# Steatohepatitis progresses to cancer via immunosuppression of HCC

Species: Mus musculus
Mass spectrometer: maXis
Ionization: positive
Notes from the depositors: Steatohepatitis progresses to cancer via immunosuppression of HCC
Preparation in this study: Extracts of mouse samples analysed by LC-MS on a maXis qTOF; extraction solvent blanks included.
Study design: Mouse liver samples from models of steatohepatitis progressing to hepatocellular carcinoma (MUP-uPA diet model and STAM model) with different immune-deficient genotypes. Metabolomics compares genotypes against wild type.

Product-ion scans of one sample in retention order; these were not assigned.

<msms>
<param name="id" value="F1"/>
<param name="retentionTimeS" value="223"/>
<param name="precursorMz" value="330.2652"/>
<MZ>330.266 328.245 328.194 325.935 315.122 312.253 312.099 311.292 311.055 310.116 297.182 295.125 292.164 291.098 283.943 278.257 271.205 265.085 257.196 247.240 244.063 243.069 241.148 237.007 215.140 203.107 203.034 195.093 195.051 193.077 192.080 171.115 159.089 157.068 139.089 131.090</MZ>
<abundance>100 17 9 10 14 46 10 15 13 10 9 9 13 12 9 9 10 9 8 19 9 10 11 12 10 12 13 9 9 9 12 11 10 9 8 10</abundance>
</msms>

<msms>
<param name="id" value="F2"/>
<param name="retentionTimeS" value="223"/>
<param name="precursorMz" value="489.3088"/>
<MZ>489.310 487.345 487.279 487.101 486.243 472.241 429.918 389.185 377.142 375.246 374.246 348.133 318.174 272.096 263.138 262.160 261.158 245.185 245.131 234.169 233.165 230.170 229.162 228.137 199.109 192.120 187.144 184.106 175.149 143.119 143.084 136.077 132.082 120.079 86.094 84.079</MZ>
<abundance>70 40 37 32 25 19 21 20 20 23 92 28 19 19 46 21 80 23 28 35 81 21 41 23 33 19 20 20 22 33 28 27 29 70 100 27</abundance>
</msms>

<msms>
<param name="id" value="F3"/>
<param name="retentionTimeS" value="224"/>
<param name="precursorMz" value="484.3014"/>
<MZ>484.301 482.299 481.285 466.293 463.970 462.851 450.205 449.166 438.297 425.781 391.734 364.697 362.225 337.091 336.211 327.132 261.160 231.041 226.156 217.137 184.124 176.103 175.119 171.113 169.191 169.097 165.129 159.092 158.115 151.110 136.075 131.060 130.065 129.104 120.079 86.096</MZ>
<abundance>100 29 17 22 9 9 13 9 14 9 9 9 10 11 9 10 9 9 9 9 9 9 12 9 13 10 9 12 10 9 17 8 11 19 14 20</abundance>
</msms>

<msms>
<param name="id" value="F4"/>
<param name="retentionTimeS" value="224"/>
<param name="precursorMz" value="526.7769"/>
<MZ>526.774 524.274 518.268 513.346 509.280 475.943 432.715 407.268 397.143 368.234 365.221 317.170 306.250 301.140 276.106 258.099 248.145 231.128 229.154 215.140 209.137 197.126 192.077 189.071 183.116 181.099 161.075 158.086 147.113 143.116 136.073 129.100 120.079 113.071 87.100 86.094</MZ>
<abundance>100 25 22 20 25 21 23 27 19 23 18 19 18 19 20 19 31 22 25 26 18 18 20 23 26 19 36 18 46 21 25 22 42 37 25 79</abundance>
</msms>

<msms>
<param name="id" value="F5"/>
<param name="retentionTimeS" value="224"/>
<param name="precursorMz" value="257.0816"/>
<MZ>257.082 255.066 239.148 228.061 227.120 217.021 214.091 213.104 201.016 199.075 196.108 194.104 191.975 188.142 183.092 170.063 169.099 163.038 161.043 153.069 152.099 152.063 150.072 137.022 135.042 131.005 123.041 121.028 119.034 113.048 112.068 107.049 102.097 95.048 89.057 77.975</MZ>
<abundance>100 21 19 6 7 9 9 5 6 8 5 9 7 5 9 7 7 24 5 5 6 11 7 18 13 7 25 10 6 6 7 20 11 20 17 8</abundance>
</msms>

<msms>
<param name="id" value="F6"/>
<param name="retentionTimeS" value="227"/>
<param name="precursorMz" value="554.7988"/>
<MZ>554.795 553.254 553.219 552.313 551.972 551.309 545.565 530.240 491.093 479.251 409.209 397.210 384.216 368.159 363.716 345.144 318.201 310.204 310.143 281.100 251.163 244.165 229.160 221.087 215.142 204.099 199.160 197.133 185.096 159.087 143.120 136.074 129.100 120.080 110.069 86.095</MZ>
<abundance>81 44 25 42 24 23 20 24 18 22 22 18 18 62 18 24 22 19 20 19 33 40 19 20 32 18 19 20 24 44 21 73 28 99 18 100</abundance>
</msms>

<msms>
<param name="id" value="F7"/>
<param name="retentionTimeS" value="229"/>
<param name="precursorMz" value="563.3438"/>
<MZ>563.347 560.344 560.277 557.806 548.206 545.140 516.285 511.316 487.968 471.227 418.249 319.150 307.177 255.142 254.152 251.144 246.138 244.163 224.068 205.098 199.183 197.127 185.128 184.071 181.089 169.061 166.084 159.088 149.097 147.111 130.082 129.102 122.965 120.078 87.055 86.094</MZ>
<abundance>100 17 19 23 19 20 33 20 22 21 20 19 27 25 21 19 19 19 19 21 22 20 22 24 18 21 20 45 18 22 23 20 19 33 17 62</abundance>
</msms>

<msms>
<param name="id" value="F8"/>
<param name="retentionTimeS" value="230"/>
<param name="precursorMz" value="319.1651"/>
<MZ>319.166 317.134 310.164 309.162 307.089 302.168 301.155 299.210 294.217 291.167 278.042 276.170 273.162 271.141 270.119 261.133 259.118 246.159 243.087 242.128 231.153 227.124 225.052 208.061 198.136 195.088 194.079 170.081 167.073 166.084 150.088 149.082 148.075 146.099 141.049 134.058</MZ>
<abundance>74 20 7 8 7 12 48 8 8 9 11 10 11 10 7 7 12 8 8 10 13 9 15 9 8 9 100 7 11 72 8 13 53 13 7 25</abundance>
</msms>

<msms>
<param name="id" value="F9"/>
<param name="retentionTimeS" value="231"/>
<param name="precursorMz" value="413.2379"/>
<MZ>413.241 411.325 411.277 411.217 411.188 411.153 407.217 393.277 393.213 391.707 391.675 391.206 385.940 336.092 309.204 309.129 297.078 291.126 283.061 275.131 249.110 235.057 228.184 227.178 221.108 201.124 199.180 192.079 183.102 176.119 175.119 173.091 151.083 136.076 110.069 86.095</MZ>
<abundance>45 5 7 11 7 5 4 11 5 4 5 6 5 5 4 4 5 10 10 10 7 10 9 14 5 17 15 5 5 9 19 5 4 5 14 100</abundance>
</msms>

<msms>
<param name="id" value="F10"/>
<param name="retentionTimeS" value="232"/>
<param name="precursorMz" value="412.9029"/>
<MZ>412.908 411.249 410.914 410.223 393.223 393.117 391.194 369.236 358.243 357.231 356.180 251.130 242.147 241.121 240.022 235.060 234.094 229.113 227.176 223.161 221.095 201.124 199.180 192.115 186.133 175.118 162.129 161.059 150.094 145.102 120.083 116.069 115.048 112.084 95.049 86.095</MZ>
<abundance>58 28 11 20 11 11 12 11 13 10 19 13 14 12 10 23 12 12 21 17 11 37 11 11 14 26 14 16 14 16 18 14 10 10 17 100</abundance>
</msms>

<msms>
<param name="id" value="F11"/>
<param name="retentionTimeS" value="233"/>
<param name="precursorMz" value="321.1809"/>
<MZ>321.183 319.263 319.196 319.139 317.026 312.216 305.177 304.264 303.174 303.142 298.127 298.090 294.197 293.190 288.159 275.170 273.181 243.167 230.154 228.042 216.033 197.092 196.097 184.133 178.085 171.082 168.104 156.018 151.095 150.090 140.059 137.089 136.075 126.090 121.060 108.078</MZ>
<abundance>100 7 10 8 7 9 8 11 44 9 8 9 11 30 8 18 8 8 7 8 8 7 37 7 45 7 54 7 7 39 8 7 20 31 11 17</abundance>
</msms>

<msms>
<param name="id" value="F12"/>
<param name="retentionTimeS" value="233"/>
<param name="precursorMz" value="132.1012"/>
<MZ>132.100 121.029 113.963 90.946 86.093</MZ>
<abundance>98 10 13 7 100</abundance>
</msms>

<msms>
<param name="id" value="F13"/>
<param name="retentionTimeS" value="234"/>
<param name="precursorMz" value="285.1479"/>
<MZ>283.245 283.136 270.114 270.053 268.228 267.143 266.187 246.223 244.130 242.160 242.061 237.222 226.065 218.142 202.122 193.992 189.077 184.074 181.079 175.120 173.099 169.060 166.125 165.994 165.067 163.023 160.086 147.075 129.065 125.022 124.966 121.107 109.089 107.082 107.043 86.091</MZ>
<abundance>92 84 56 95 54 92 52 48 54 75 48 44 54 52 44 100 51 52 67 49 46 75 46 59 52 54 74 80 49 46 48 59 52 51 43 97</abundance>
</msms>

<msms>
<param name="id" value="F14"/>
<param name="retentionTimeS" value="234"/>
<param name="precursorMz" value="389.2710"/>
<MZ>389.267 387.264 387.198 387.085 386.844 372.264 371.254 370.199 369.696 366.182 363.814 353.235 347.117 346.858 333.189 327.123 317.209 309.124 308.178 299.136 265.149 265.045 229.116 223.081 195.061 175.162 173.090 171.095 167.102 165.122 155.999 155.085 153.091 147.122 109.066 99.041</MZ>
<abundance>100 20 38 24 20 31 42 29 17 24 20 34 20 17 18 38 18 18 21 24 18 18 25 18 17 16 17 17 30 17 17 23 16 25 30 17</abundance>
</msms>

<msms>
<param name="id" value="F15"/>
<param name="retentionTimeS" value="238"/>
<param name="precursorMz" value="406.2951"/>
<MZ>406.296 404.262 404.207 403.918 388.283 382.159 381.198 371.271 370.291 360.241 353.245 351.230 334.134 332.178 325.167 324.072 321.208 271.132 254.125 253.098 248.130 247.061 225.098 199.182 196.803 181.045 171.111 152.112 134.988 129.103 125.104 120.077 120.060 112.081 103.867 82.064</MZ>
<abundance>100 7 8 7 14 8 7 9 8 8 6 8 7 6 6 7 10 6 8 6 8 9 7 6 6 6 8 6 7 6 6 8 11 6 6 6</abundance>
</msms>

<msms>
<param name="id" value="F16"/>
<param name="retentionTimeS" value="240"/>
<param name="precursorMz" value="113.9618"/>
<MZ>113.962 100.942 90.946</MZ>
<abundance>100 18 29</abundance>
</msms>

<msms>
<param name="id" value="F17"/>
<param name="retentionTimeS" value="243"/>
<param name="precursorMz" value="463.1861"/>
<MZ>463.186 461.266 461.218 461.120 458.494 457.858 455.771 455.238 443.314 418.210 400.671 400.283 375.210 367.146 366.190 364.144 349.113 318.161 315.196 261.039 257.156 248.168 231.122 215.058 214.082 210.957 188.070 173.139 168.067 164.113 152.056 132.081 122.071 120.075 90.054</MZ>
<abundance>100 9 7 4 4 4 5 3 5 3 4 4 3 6 4 4 4 3 14 4 3 4 5 3 3 5 3 3 5 4 7 4 3 4 4</abundance>
</msms>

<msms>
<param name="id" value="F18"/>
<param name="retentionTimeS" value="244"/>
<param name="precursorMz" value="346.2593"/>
<MZ>346.256 344.230 338.197 329.205 328.165 325.656 325.109 303.130 301.144 293.209 284.152 281.069 276.988 273.279 269.193 257.121 255.125 252.110 243.067 235.029 233.119 232.156 211.144 206.079 166.007 163.090 160.141 155.107 135.119 132.110 121.098 111.043 107.086 104.044 86.092 81.065</MZ>
<abundance>100 12 10 12 15 11 15 15 17 18 11 11 11 15 11 17 10 12 16 12 13 17 16 10 11 10 11 28 15 11 16 10 10 10 19 10</abundance>
</msms>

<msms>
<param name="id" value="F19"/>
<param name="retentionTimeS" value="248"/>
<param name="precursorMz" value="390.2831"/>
<MZ>390.284 388.254 387.772 371.255 357.256 353.341 353.228 344.108 329.210 313.215 287.832 283.062 276.179 271.109 265.155 251.190 240.137 227.114 214.087 190.128 187.152 186.135 183.105 179.106 165.132 160.138 159.115 149.022 139.084 133.102 127.169 126.129 104.069 102.054 99.986 86.057</MZ>
<abundance>100 8 7 15 8 7 8 6 8 7 6 6 15 7 8 6 6 6 7 7 9 7 7 8 8 6 7 10 6 7 7 6 74 6 6 9</abundance>
</msms>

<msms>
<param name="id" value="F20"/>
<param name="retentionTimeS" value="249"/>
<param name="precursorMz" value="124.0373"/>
<MZ>124.037 119.021 95.011 84.956</MZ>
<abundance>100 6 6 11</abundance>
</msms>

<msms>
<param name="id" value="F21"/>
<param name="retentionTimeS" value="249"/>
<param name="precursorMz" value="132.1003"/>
<MZ>132.101 115.020 113.972 86.094</MZ>
<abundance>55 6 12 100</abundance>
</msms>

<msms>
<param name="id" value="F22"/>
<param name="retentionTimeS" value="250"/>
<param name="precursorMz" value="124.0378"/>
<MZ>124.038 107.048 101.004 80.048</MZ>
<abundance>100 6 8 9</abundance>
</msms>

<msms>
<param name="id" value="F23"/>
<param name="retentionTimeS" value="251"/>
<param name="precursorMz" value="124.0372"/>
<MZ>124.037 117.957 84.957</MZ>
<abundance>100 8 4</abundance>
</msms>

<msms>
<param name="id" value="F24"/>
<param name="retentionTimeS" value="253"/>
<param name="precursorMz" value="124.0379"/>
<MZ>124.038 115.964 84.955</MZ>
<abundance>100 2 3</abundance>
</msms>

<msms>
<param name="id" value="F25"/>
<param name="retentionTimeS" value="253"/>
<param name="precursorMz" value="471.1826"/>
<MZ>471.181 469.326 469.273 469.179 468.303 462.285 455.264 454.253 452.245 451.179 432.258 423.275 397.295 361.171 343.124 314.145 303.235 299.109 298.194 255.177 248.153 222.122 200.151 193.124 191.179 191.143 185.134 183.076 181.127 177.051 175.116 165.102 121.062 120.076 110.069 86.094</MZ>
<abundance>100 8 11 10 15 5 5 5 7 6 6 9 5 6 5 5 5 13 9 5 4 5 5 5 4 10 8 4 4 4 4 7 6 5 6 4</abundance>
</msms>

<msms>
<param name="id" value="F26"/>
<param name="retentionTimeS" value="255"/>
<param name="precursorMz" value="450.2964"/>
<MZ>450.298 448.332 448.289 448.238 447.836 441.694 435.275 433.342 432.245 430.259 420.893 406.316 404.294 386.717 381.234 361.827 318.081 315.165 312.239 293.206 237.128 236.063 229.150 211.131 185.135 182.104 157.136 157.078 156.069 144.099 143.086 136.062 131.002 91.052 87.041 86.097</MZ>
<abundance>100 4 8 6 2 2 3 3 3 3 3 3 10 3 2 3 3 2 3 5 2 3 2 4 2 3 3 5 3 2 3 3 2 2 2 5</abundance>
</msms>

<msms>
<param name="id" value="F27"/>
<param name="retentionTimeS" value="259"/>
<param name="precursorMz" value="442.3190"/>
<MZ>442.316 440.327 440.248 440.177 440.094 434.212 432.151 428.240 428.202 407.280 389.266 371.261 354.252 353.249 328.161 312.119 308.111 274.172 273.084 265.152 253.156 252.122 239.179 227.174 225.163 212.126 211.142 167.024 157.098 152.002 150.058 147.120 142.099 136.074 133.031 86.092</MZ>
<abundance>57 25 24 26 27 16 18 22 22 60 60 100 20 82 21 16 18 17 18 27 18 24 21 17 17 16 17 22 21 19 20 18 19 32 18 18</abundance>
</msms>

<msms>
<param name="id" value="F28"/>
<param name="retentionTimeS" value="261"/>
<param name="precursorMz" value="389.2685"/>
<MZ>389.271 387.355 387.248 387.192 387.157 387.115 372.262 371.259 369.167 354.251 353.248 353.215 343.151 341.135 335.699 335.239 317.232 304.124 283.163 252.199 245.152 225.167 213.128 197.129 183.112 167.081 159.120 137.053 123.072 119.083 115.957 112.110 107.084 86.094 84.077 81.067</MZ>
<abundance>57 11 18 11 12 17 29 100 7 29 57 7 8 12 8 17 8 10 7 7 14 8 10 8 13 11 9 7 7 8 9 8 11 9 9 10</abundance>
</msms>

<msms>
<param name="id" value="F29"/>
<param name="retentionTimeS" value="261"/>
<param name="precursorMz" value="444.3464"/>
<MZ>444.348 442.479 442.309 442.284 426.323 425.323 424.238 410.175 407.299 391.292 389.281 383.150 371.254 353.259 333.130 323.086 298.263 271.169 267.170 255.717 251.150 235.168 221.163 213.106 202.059 185.134 174.116 173.131 172.075 156.092 145.096 132.092 129.074 123.081 114.063 100.075</MZ>
<abundance>100 5 13 8 7 7 5 9 6 6 11 6 16 18 5 11 5 5 13 5 7 6 6 5 6 5 5 11 5 8 5 5 5 6 6 8</abundance>
</msms>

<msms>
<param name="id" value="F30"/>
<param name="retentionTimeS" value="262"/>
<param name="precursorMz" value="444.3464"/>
<MZ>444.347 442.298 424.329 406.296 390.283 389.263 353.244 338.681 335.676 335.226 269.171 267.172 262.106 249.199 241.113 221.155 220.200 217.104 203.115 193.129 185.100 178.132 175.072 173.110 157.099 150.062 147.100 145.100 137.124 133.102 132.079 109.064 95.084 93.936 93.071 81.067</MZ>
<abundance>100 10 6 6 6 10 6 5 6 10 5 11 5 5 6 9 7 6 11 5 5 5 5 7 7 6 5 6 5 7 6 7 9 6 7 5</abundance>
</msms>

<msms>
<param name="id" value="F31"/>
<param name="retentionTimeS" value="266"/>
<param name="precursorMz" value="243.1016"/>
<MZ>243.102 239.938 231.096 223.044 210.048 208.140 206.164 195.964 190.099 174.044 156.082 149.059 134.064 133.063 123.106 123.043 122.864 119.085 107.048 105.068</MZ>
<abundance>92 6 6 5 4 6 8 5 6 3 8 9 13 77 4 100 4 4 44 6</abundance>
</msms>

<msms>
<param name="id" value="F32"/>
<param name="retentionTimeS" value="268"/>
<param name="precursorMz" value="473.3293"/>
<MZ>471.304 471.276 470.864 470.328 462.888 456.253 455.308 454.242 452.303 449.752 437.326 437.282 433.159 410.213 407.292 313.188 278.121 271.063 239.185 237.072 234.148 231.174 217.157 212.157 203.187 201.127 199.108 191.097 169.105 163.148 161.129 159.114 159.090 145.103 133.102 119.084</MZ>
<abundance>100 94 49 49 57 70 66 58 68 55 45 80 50 44 100 44 58 51 52 45 50 46 79 52 63 46 46 44 46 88 46 45 71 44 63 91</abundance>
</msms>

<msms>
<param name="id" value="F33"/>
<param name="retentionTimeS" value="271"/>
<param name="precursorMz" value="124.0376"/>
<MZ>124.037 79.034</MZ>
<abundance>100 5</abundance>
</msms>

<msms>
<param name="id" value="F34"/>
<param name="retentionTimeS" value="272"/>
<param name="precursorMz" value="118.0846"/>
<MZ>118.083 108.514 100.068 89.463</MZ>
<abundance>100 10 9 7</abundance>
</msms>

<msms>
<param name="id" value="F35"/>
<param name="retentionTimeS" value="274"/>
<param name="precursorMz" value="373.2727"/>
<MZ>373.275 371.727 371.258 371.195 366.223 363.135 362.707 357.270 356.282 355.264 353.249 351.145 339.661 337.252 319.241 297.197 296.215 273.189 253.200 247.166 245.161 239.174 229.164 227.182 223.145 220.127 213.166 208.122 179.042 173.136 167.096 161.133 141.071 127.998 119.082 95.081</MZ>
<abundance>50 10 100 19 9 9 9 10 11 80 62 9 11 11 10 10 15 9 9 17 10 9 10 10 8 9 12 12 12 9 8 8 9 10 12 11</abundance>
</msms>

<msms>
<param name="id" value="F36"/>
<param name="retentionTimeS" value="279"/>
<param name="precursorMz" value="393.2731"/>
<MZ>393.274 391.290 391.203 386.193 377.698 377.286 376.266 376.166 375.263 374.208 373.207 373.185 358.246 358.185 356.658 355.269 347.201 342.659 341.256 328.229 323.230 316.170 302.196 271.168 253.153 237.080 236.123 229.169 175.112 172.089 163.071 162.071 138.093 105.066 87.092 81.030</MZ>
<abundance>100 8 12 7 12 18 13 7 33 7 10 7 10 7 9 7 8 6 8 7 7 6 8 21 7 7 8 10 7 7 8 7 8 6 11 6</abundance>
</msms>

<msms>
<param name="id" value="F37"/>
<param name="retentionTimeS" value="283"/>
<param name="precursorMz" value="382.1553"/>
<MZ>382.155 380.288 380.263 380.241 380.208 367.296 366.289 366.188 363.178 362.158 341.368 339.213 337.108 334.670 314.091 306.153 300.182 298.965 271.198 252.887 252.105 251.114 250.113 234.123 194.046 193.123 189.105 183.052 182.048 166.082 166.026 153.022 149.972 135.114 134.044 79.054</MZ>
<abundance>100 4 3 4 3 2 1 2 3 2 2 2 1 2 1 2 2 2 2 1 2 9 62 2 15 2 3 6 60 2 2 2 2 2 3 1</abundance>
</msms>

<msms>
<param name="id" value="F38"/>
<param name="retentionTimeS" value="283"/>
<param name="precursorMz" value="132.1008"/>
<MZ>132.099 122.003 121.962 105.068 100.939 87.095 86.094 86.025 84.013</MZ>
<abundance>100 7 8 7 9 11 100 6 8</abundance>
</msms>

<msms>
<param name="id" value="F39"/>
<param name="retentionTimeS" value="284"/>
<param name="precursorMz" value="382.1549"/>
<MZ>382.157 380.254 380.154 379.796 368.830 367.206 363.211 352.196 344.164 343.854 339.199 319.654 293.205 291.169 285.155 252.105 251.113 250.113 247.086 215.136 215.086 213.123 195.050 194.048 193.965 187.108 184.046 183.048 182.050 177.054 169.083 165.024 136.071 134.038 130.062 109.027</MZ>
<abundance>100 9 5 3 4 3 3 3 3 5 4 3 3 3 3 3 7 95 3 3 3 3 6 16 3 3 7 3 84 3 3 5 3 3 3 3</abundance>
</msms>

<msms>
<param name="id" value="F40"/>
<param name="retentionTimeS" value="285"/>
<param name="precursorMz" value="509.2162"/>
<MZ>509.221 506.338 505.311 504.213 493.279 491.318 473.319 472.308 464.252 456.320 454.512 439.455 431.271 430.265 429.261 429.208 426.312 425.319 413.263 412.254 411.250 323.196 295.150 257.198 251.160 235.147 230.136 219.157 195.052 194.120 193.100 175.144 159.119 147.120 143.087 86.095</MZ>
<abundance>18 6 4 5 4 5 5 5 4 6 4 4 5 15 44 4 4 4 6 29 100 5 4 4 5 4 4 4 5 4 5 4 8 7 4 11</abundance>
</msms>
